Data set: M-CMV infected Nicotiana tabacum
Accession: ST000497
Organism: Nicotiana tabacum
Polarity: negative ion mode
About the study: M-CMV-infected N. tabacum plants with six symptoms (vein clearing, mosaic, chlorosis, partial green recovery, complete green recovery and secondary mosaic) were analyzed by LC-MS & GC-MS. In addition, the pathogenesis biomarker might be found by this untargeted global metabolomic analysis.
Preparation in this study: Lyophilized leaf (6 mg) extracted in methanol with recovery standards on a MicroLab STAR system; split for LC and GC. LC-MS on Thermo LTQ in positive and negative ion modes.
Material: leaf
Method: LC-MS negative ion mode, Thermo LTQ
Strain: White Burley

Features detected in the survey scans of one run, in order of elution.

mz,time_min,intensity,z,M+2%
737.7,5.40,3.5e3,1,-
513.5,5.40,3.3e3,-,-
807.6,5.40,3.3e3,-,-
355.1,5.40,3.2e3,-,-
337.4,5.40,3.0e3,-,-
338.4,5.40,3.0e3,-,-
537.5,5.40,2.6e3,-,-
420.4,5.40,2.5e3,-,-
366.5,5.40,2.2e3,-,-
707.7,5.40,1.9e3,-,-
929.6,5.40,1.7e3,-,-
528.4,5.40,1.2e3,-,-
734.7,5.40,1.2e3,-,-
704.7,5.40,1.2e3,-,-
407.3,5.41,6.6e3,-,-
892.6,5.41,4.0e3,-,-
835.6,5.41,2.4e3,-,-
685.6,5.41,2.0e3,-,-
739.5,5.41,1.9e3,-,-
108.0,5.41,1.8e3,-,-
156.2,5.41,1.6e3,-,-
931.4,5.41,8.0e2,-,-
655.6,5.42,6.0e3,-,-
861.9,5.42,5.0e3,1,-
667.5,5.42,3.4e3,-,-
356.4,5.42,3.1e3,-,-
483.4,5.42,3.0e3,-,-
532.4,5.42,2.8e3,-,-
465.4,5.42,2.7e3,-,-
684.6,5.42,2.4e3,-,-
741.5,5.42,2.3e3,-,-
681.4,5.42,1.7e3,-,-
869.8,5.42,1.7e3,-,-
397.4,5.42,6.0e3,-,-
723.7,5.42,5.7e3,-,-
553.6,5.42,5.7e3,-,-
361.3,5.42,4.9e3,-,-
398.5,5.42,3.6e3,-,-
533.5,5.42,2.8e3,-,-
491.3,5.42,2.3e3,-,-
465.7,5.42,1.8e3,-,-
747.7,5.42,1.5e3,-,-
779.4,5.42,1.5e3,-,-
579.5,5.43,6.7e3,-,-
106.1,5.43,6.3e3,-,-
395.4,5.43,6.0e3,-,-
294.3,5.43,5.2e3,-,-
662.9,5.43,4.6e3,-,-
846.7,5.43,3.5e3,-,-
886.5,5.43,3.2e3,-,-
222.3,5.43,2.6e3,-,-
515.4,5.43,2.2e3,-,-
616.7,5.43,6.9e2,-,-
771.8,5.43,5.8e3,-,-
529.4,5.43,5.7e3,1,-
972.2,5.43,5.7e3,1,-
627.7,5.43,5.6e3,1,-
626.7,5.43,4.4e3,-,-
441.5,5.43,3.8e3,-,-
730.5,5.43,3.5e3,-,-
664.0,5.43,3.4e3,-,-
665.1,5.43,3.1e3,-,-
729.7,5.43,2.8e3,-,-
876.9,5.43,2.4e3,-,-
946.9,5.43,2.3e3,-,-
812.9,5.43,2.1e3,-,-
397.0,5.43,2.1e3,-,-
975.1,5.43,1.8e3,-,-
849.5,5.43,1.7e3,-,-
498.5,5.43,1.7e3,-,-
666.6,5.43,1.4e3,-,-
674.8,5.44,5.4e3,-,-
958.5,5.44,2.5e3,-,-
981.8,5.44,1.3e3,-,-
142.1,5.44,1.1e3,-,-
477.5,5.45,4.9e3,-,-
859.3,5.45,4.4e3,-,-
357.1,5.45,4.2e3,-,-
797.8,5.45,2.2e3,-,-
983.6,5.45,1.9e3,-,-
703.2,5.45,1.8e3,-,-
910.9,5.45,1.7e3,-,-
581.5,5.45,1.4e3,-,-
945.9,5.45,1.3e3,-,-
995.5,5.45,1.2e3,-,-
335.3,5.46,3.6e3,-,-
511.5,5.46,3.6e3,-,-
890.4,5.46,3.3e3,-,-
336.5,5.46,2.7e3,-,-
681.8,5.46,2.6e3,-,-
512.4,5.46,2.1e3,-,-
385.5,5.46,2.1e3,-,-
468.8,5.46,2.0e3,-,-
207.2,5.46,1.9e3,-,-
985.7,5.46,1.6e3,-,-
694.7,5.46,1.6e3,-,-
210.2,5.46,1.4e3,-,-
243.3,5.46,5.3e3,-,-
810.9,5.46,2.5e3,-,-
785.7,5.46,2.2e3,-,-
